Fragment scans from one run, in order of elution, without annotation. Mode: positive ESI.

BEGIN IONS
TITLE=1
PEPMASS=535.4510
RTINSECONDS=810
168.928 18
195.010 10
203.178 28
208.928 22
251.021 10
253.148 27
268.939 30
270.084 20
286.966 100
289.056 17
290.990 9
297.147 16
355.959 12
361.087 27
364.178 17
406.866 11
429.149 16
436.396 9
438.021 9
449.365 9
453.178 10
454.272 13
474.209 15
489.211 26
492.116 27
497.866 41
500.303 8
502.192 16
515.075 26
515.858 14
516.136 24
516.405 12
516.849 12
518.269 17
519.178 15
533.085 18
END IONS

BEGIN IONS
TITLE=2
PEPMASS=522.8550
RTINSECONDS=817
181.959 2
185.991 3
191.027 2
206.053 2
239.959 3
248.930 2
268.225 4
270.185 73
271.204 12
272.223 3
283.088 2
292.178 2
296.115 4
298.255 100
299.297 14
300.096 2
311.073 3
350.803 2
354.053 2
364.991 2
375.084 3
382.334 2
404.772 3
423.366 2
448.116 2
454.959 2
475.082 4
481.838 2
485.005 2
500.209 3
502.209 2
503.297 2
504.269 2
505.096 3
507.260 2
519.116 2
END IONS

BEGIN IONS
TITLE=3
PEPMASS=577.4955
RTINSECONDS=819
226.907 4
234.912 9
241.219 3
263.022 2
264.084 3
264.991 2
291.082 4
296.366 3
312.945 4
320.923 16
355.022 4
371.061 2
380.084 2
393.147 2
403.147 2
405.076 5
425.148 9
429.014 8
445.046 3
447.168 100
448.130 46
449.164 6
461.094 3
462.990 2
475.150 2
509.297 2
516.241 3
531.205 3
557.010 3
557.357 5
557.580 2
558.314 3
559.329 9
560.202 10
575.242 10
575.428 3
END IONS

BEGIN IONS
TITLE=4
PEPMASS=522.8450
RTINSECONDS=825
207.928 6
247.039 10
268.145 15
268.959 8
270.206 52
271.184 20
272.053 7
283.099 12
298.216 100
299.368 7
309.209 6
326.928 7
344.336 15
368.033 7
405.027 13
406.054 8
440.023 6
463.200 8
464.129 11
469.711 13
475.198 15
477.029 6
477.318 8
478.108 15
478.295 7
480.023 13
482.015 7
485.084 8
496.213 18
499.414 15
501.237 6
503.116 11
504.192 10
505.054 23
509.115 7
518.742 8
END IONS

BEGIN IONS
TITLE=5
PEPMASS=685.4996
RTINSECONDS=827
255.176 16
264.971 9
282.049 34
283.311 17
284.202 11
284.869 10
307.181 8
309.084 9
311.121 13
330.085 9
377.197 12
385.991 11
398.928 8
400.116 8
425.408 9
426.273 19
457.259 9
463.992 9
511.174 10
513.147 13
527.159 15
530.865 10
541.444 11
559.303 8
597.203 12
603.085 10
610.168 13
640.057 29
640.331 20
647.487 11
650.638 12
665.636 11
666.575 100
667.451 19
668.572 69
683.359 25
END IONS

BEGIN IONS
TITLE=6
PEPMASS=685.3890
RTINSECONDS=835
195.968 29
226.952 15
227.130 18
247.145 29
278.924 59
291.127 42
297.030 24
314.992 24
332.842 15
335.009 98
358.996 25
385.974 16
401.272 14
402.875 48
404.040 22
422.215 29
428.966 34
429.195 24
430.132 27
431.241 15
473.159 73
474.158 22
516.777 20
517.199 47
561.192 23
613.261 18
640.311 32
641.413 23
648.876 72
649.350 100
650.242 16
666.680 31
667.559 60
667.998 18
668.575 56
683.422 18
END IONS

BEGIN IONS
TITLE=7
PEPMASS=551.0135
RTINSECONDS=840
177.011 7
188.947 4
195.147 5
195.963 5
260.072 4
266.084 4
283.105 7
284.990 9
296.150 11
298.207 100
298.364 26
299.171 34
305.053 6
329.104 9
338.339 6
339.016 27
357.178 4
402.025 4
419.112 7
423.275 6
431.209 6
462.165 15
464.364 6
470.051 8
477.366 4
479.029 11
479.281 21
505.334 8
510.116 5
520.429 4
525.086 4
525.995 5
530.383 4
531.240 5
532.339 7
548.429 7
END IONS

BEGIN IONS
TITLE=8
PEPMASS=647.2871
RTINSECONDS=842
249.972 7
264.852 7
335.990 7
358.897 7
368.928 7
375.085 6
380.946 9
385.053 6
390.854 7
425.063 19
441.018 19
453.240 5
459.948 5
463.080 100
464.145 39
477.078 7
487.225 6
489.161 13
519.176 77
520.125 24
521.228 8
531.367 10
559.198 38
560.125 13
560.413 5
561.224 9
565.179 5
584.318 5
600.804 5
601.461 7
612.743 7
628.316 5
629.460 17
630.336 7
645.209 26
645.415 27
END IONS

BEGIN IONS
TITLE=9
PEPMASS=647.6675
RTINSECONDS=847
218.084 3
250.991 4
263.014 19
263.989 11
290.959 3
292.022 5
379.428 4
390.084 6
393.099 5
398.053 5
403.051 13
419.004 79
419.896 9
435.105 4
441.120 3
452.897 5
463.031 11
469.027 6
490.241 5
513.202 100
514.188 22
515.139 3
518.085 7
519.158 19
531.242 3
532.991 3
536.084 2
549.741 7
563.273 9
574.272 4
579.172 4
591.303 3
599.303 3
628.342 6
629.495 16
645.505 13
END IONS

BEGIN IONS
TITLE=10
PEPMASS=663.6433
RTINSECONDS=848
195.928 10
206.990 7
225.022 8
255.054 6
325.928 9
335.955 21
349.209 13
350.928 9
360.147 9
379.188 12
404.988 19
406.026 11
406.998 12
421.084 12
447.116 11
449.182 8
450.178 16
476.970 9
481.050 8
489.159 37
495.158 31
496.103 8
520.334 16
531.366 6
549.083 27
551.225 90
552.277 35
581.227 7
595.336 9
607.278 100
608.316 53
615.087 8
617.274 8
619.411 7
661.256 7
661.640 8
END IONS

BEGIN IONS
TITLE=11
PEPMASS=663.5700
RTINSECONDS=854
217.928 9
232.740 9
269.060 10
321.147 19
335.935 14
336.960 10
354.428 13
361.992 11
365.209 12
366.178 13
391.928 15
409.034 12
467.367 9
474.116 12
489.162 15
495.090 34
495.198 10
496.076 14
531.341 12
549.123 21
549.297 21
550.170 9
551.165 100
552.234 18
573.273 13
583.499 10
607.319 70
607.495 13
608.087 8
608.466 22
627.325 13
628.465 10
643.449 9
645.483 14
646.630 11
661.422 19
END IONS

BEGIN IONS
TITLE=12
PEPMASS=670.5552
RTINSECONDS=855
182.991 11
271.084 15
283.004 12
283.991 16
328.053 13
333.147 16
369.241 13
370.803 14
371.240 18
381.147 13
390.022 22
391.115 22
415.065 15
419.084 13
452.899 18
462.960 13
479.334 16
491.101 15
501.773 42
557.275 19
579.140 14
581.241 11
582.460 35
597.345 27
600.709 15
605.030 17
623.445 26
623.956 16
625.353 100
626.297 54
635.461 14
650.858 42
651.511 12
651.731 13
654.214 30
668.616 16
END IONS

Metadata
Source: Fungi
Instrument: amaZon X
Preparation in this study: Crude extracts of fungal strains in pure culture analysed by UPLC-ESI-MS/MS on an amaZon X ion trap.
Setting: root endosphere isolate
Material: crude extract of pure fungal culture
Method: UPLC-ESI-MS/MS, amaZon X
Dataset: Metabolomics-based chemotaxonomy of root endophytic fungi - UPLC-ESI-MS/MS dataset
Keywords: Endophytes, Fungi
